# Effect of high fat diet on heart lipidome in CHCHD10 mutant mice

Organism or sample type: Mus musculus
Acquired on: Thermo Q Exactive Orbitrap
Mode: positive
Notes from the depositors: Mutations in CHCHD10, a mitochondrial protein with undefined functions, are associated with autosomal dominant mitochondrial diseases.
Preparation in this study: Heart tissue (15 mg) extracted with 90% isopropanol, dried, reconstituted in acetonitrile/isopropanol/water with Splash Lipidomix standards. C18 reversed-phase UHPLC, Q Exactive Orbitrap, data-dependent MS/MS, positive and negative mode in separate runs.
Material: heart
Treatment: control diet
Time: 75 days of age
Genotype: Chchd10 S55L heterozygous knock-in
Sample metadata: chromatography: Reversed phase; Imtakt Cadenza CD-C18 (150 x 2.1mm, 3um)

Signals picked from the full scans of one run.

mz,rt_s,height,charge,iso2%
456.405,508,3.6e6,1,5
482.420,508,3.4e6,1,5
386.325,508,1.8e6,1,-
448.296,508,4.9e5,1,-
757.648,508,4.8e5,1,-
488.311,509,2.0e6,1,4
510.293,509,7.2e5,1,4
379.282,512,3.4e5,1,-
520.421,517,5.0e5,1,5
496.340,518,2.0e6,1,5
518.322,518,5.3e5,1,-
326.378,522,1.1e6,1,-
431.384,523,1.5e6,1,4
468.345,523,4.1e5,1,-
430.364,524,1.5e6,1,-
312.362,524,1.1e6,1,-
271.226,524,7.2e5,1,-
628.195,524,6.1e5,1,37
771.645,524,5.4e5,1,15
790.559,524,4.7e5,1,13
287.221,524,4.1e5,1,-
822.564,524,3.6e5,1,17
424.282,525,2.8e6,1,5
362.303,525,1.3e6,1,-
270.242,525,1.1e6,1,-
546.353,525,9.7e5,1,6
266.172,525,9.4e5,1,-
793.627,525,9.3e5,1,16
337.167,525,5.8e5,1,40
250.177,525,4.7e5,1,-
405.154,525,3.7e5,1,33
818.590,525,3.0e5,1,13
455.169,525,2.9e5,1,-
394.216,526,7.3e5,1,-
786.601,526,6.3e5,1,-
523.360,526,5.1e5,-,-
810.600,526,3.8e5,1,-
788.615,526,2.8e5,1,-
760.584,526,2.7e5,1,-
539.349,529,1.8e6,1,3
517.367,529,1.4e6,1,4
387.304,529,9.3e5,1,-
574.384,529,5.7e5,1,-
968.227,529,4.2e5,1,16
552.402,530,3.1e6,1,7
298.347,530,2.9e5,1,-
543.383,536,2.4e6,1,5
413.320,536,1.5e6,1,3
565.365,537,3.1e6,1,5
581.339,537,6.5e5,1,11
334.310,545,3.7e5,1,-
578.418,549,8.1e5,1,7
574.384,550,2.8e6,1,6
590.358,550,4.8e5,1,9
925.519,551,4.5e6,1,16
947.501,551,2.5e6,1,16
337.273,551,1.2e6,1,3
969.483,551,9.2e5,1,17
942.546,551,9.0e5,1,16
907.509,551,4.6e5,1,17
963.471,551,3.6e5,1,23
991.465,551,3.6e5,1,15
985.452,551,3.1e5,1,19
698.542,562,3.4e5,1,9
393.298,563,2.8e5,-,-
490.426,566,3.2e5,1,-
925.520,568,2.6e6,1,16
907.510,568,5.0e5,1,16
942.547,568,4.7e5,1,17
947.502,570,1.5e6,1,17
969.484,570,6.5e5,1,16
328.321,571,2.9e6,1,2
569.435,571,4.8e5,1,9
350.303,571,3.0e5,1,-
368.425,572,8.8e5,1,4
510.356,575,1.4e6,1,5
342.373,575,8.2e5,1,4
532.338,575,3.6e5,1,6
755.561,575,2.7e5,1,17
654.516,576,3.8e5,1,8
951.537,580,5.6e5,1,18
973.519,581,3.5e5,1,25
925.521,587,1.6e6,1,17
947.503,587,1.2e6,1,15
907.510,587,5.3e5,1,18
969.485,587,5.1e5,1,15
942.547,587,2.8e5,1,20
610.489,590,3.1e5,1,-
284.295,604,3.0e5,1,-
310.310,607,1.3e6,1,2
786.601,607,5.3e5,1,-
566.418,609,5.6e5,1,7
810.600,609,3.2e5,1,-
674.476,610,3.3e5,1,8
538.423,612,3.7e5,1,-
996.259,612,3.2e5,1,13
524.371,612,3.1e5,-,-
510.452,616,6.2e5,1,6
702.213,618,3.8e5,1,45
774.564,621,1.5e6,1,14
484.436,621,8.8e5,1,6
796.546,621,5.7e5,1,-
380.209,621,3.7e5,1,42
822.562,622,5.1e5,1,23
800.579,623,1.1e6,1,14
818.589,624,5.2e5,1,17
927.535,628,2.0e6,1,16
949.517,628,1.2e6,1,-
494.360,628,3.9e5,1,-
971.499,629,5.7e5,1,-
944.562,629,3.3e5,1,16
337.273,629,3.0e5,1,-
336.326,631,2.2e6,1,3
319.299,631,3.7e5,1,-
339.289,631,3.1e5,-,-
798.564,633,2.8e5,1,-
284.295,635,2.7e5,1,-
354.409,638,2.7e6,1,3
391.284,640,1.1e6,1,-
413.266,640,4.5e5,1,4
340.394,642,2.3e6,1,3
774.564,643,4.3e5,1,-
326.378,649,7.1e5,1,3
567.380,650,4.4e5,1,7
545.398,650,2.8e5,1,7
441.351,652,3.4e5,1,-
593.396,653,1.1e6,1,5
571.414,653,7.3e5,1,9
393.297,658,7.1e5,1,-
606.450,668,3.6e5,1,8
580.434,673,9.9e5,1,8
473.318,675,1.2e6,1,5
574.438,675,3.3e5,1,10
411.344,683,4.7e5,1,4
836.543,684,4.8e5,1,17
786.600,684,3.2e5,1,-
841.498,684,2.9e5,1,17
925.520,687,2.7e6,1,17
947.501,687,1.3e6,1,-
942.546,687,6.4e5,1,16
969.483,687,5.5e5,1,-
599.503,687,4.7e5,1,11
767.483,708,2.9e5,1,11
762.528,708,2.8e5,1,-
370.404,714,1.9e6,1,3
929.551,714,4.5e5,1,18
856.511,717,1.3e6,1,18
878.493,717,3.7e5,1,17
951.534,719,4.9e5,1,17
606.476,719,4.3e5,1,7
852.553,728,2.7e5,1,19
776.232,729,3.0e5,1,58
300.271,733,9.5e5,1,6
702.506,733,4.1e5,1,11
337.273,735,1.8e6,1,3
788.542,736,2.1e6,1,13
793.498,736,1.8e6,1,12
771.516,736,1.0e6,1,12
815.480,736,8.0e5,1,-
326.287,742,6.0e5,1,-
802.594,744,1.0e6,1,18
360.323,745,8.9e5,1,-
862.558,745,3.5e5,1,-
303.304,746,6.4e5,1,-
321.315,747,3.0e6,1,4
282.279,747,2.8e5,-,-
312.325,748,3.2e5,-,-
422.293,748,2.9e5,-,-
876.474,750,3.4e5,1,29
832.511,751,2.5e6,1,15
854.492,752,8.0e5,1,17
512.467,753,4.2e5,1,-
612.162,758,2.8e5,1,42
419.315,759,4.9e5,-,-
826.594,761,8.2e5,1,14
800.579,761,5.7e5,1,-
828.552,762,2.7e6,1,-
900.558,762,9.9e5,1,16
905.514,762,7.3e5,1,18
623.503,762,6.4e5,1,10
850.535,762,4.1e5,1,-
883.532,762,4.0e5,1,14
927.496,762,2.9e5,1,17
778.537,766,7.3e5,1,-
830.559,766,4.1e5,1,-
824.577,766,3.1e5,1,-
552.196,766,2.8e5,1,34
786.599,767,3.9e5,1,-
802.595,768,8.4e5,1,14
612.162,777,3.9e5,1,39
728.521,778,6.0e5,1,14
808.511,778,5.0e5,1,14
878.568,780,6.8e6,1,17
900.552,780,5.9e5,1,21
838.558,782,6.5e5,1,17
869.371,783,1.8e6,1,18
891.353,783,1.2e6,1,18
970.492,783,9.9e5,1,34
907.327,783,7.0e5,1,24
886.398,783,6.4e5,1,20
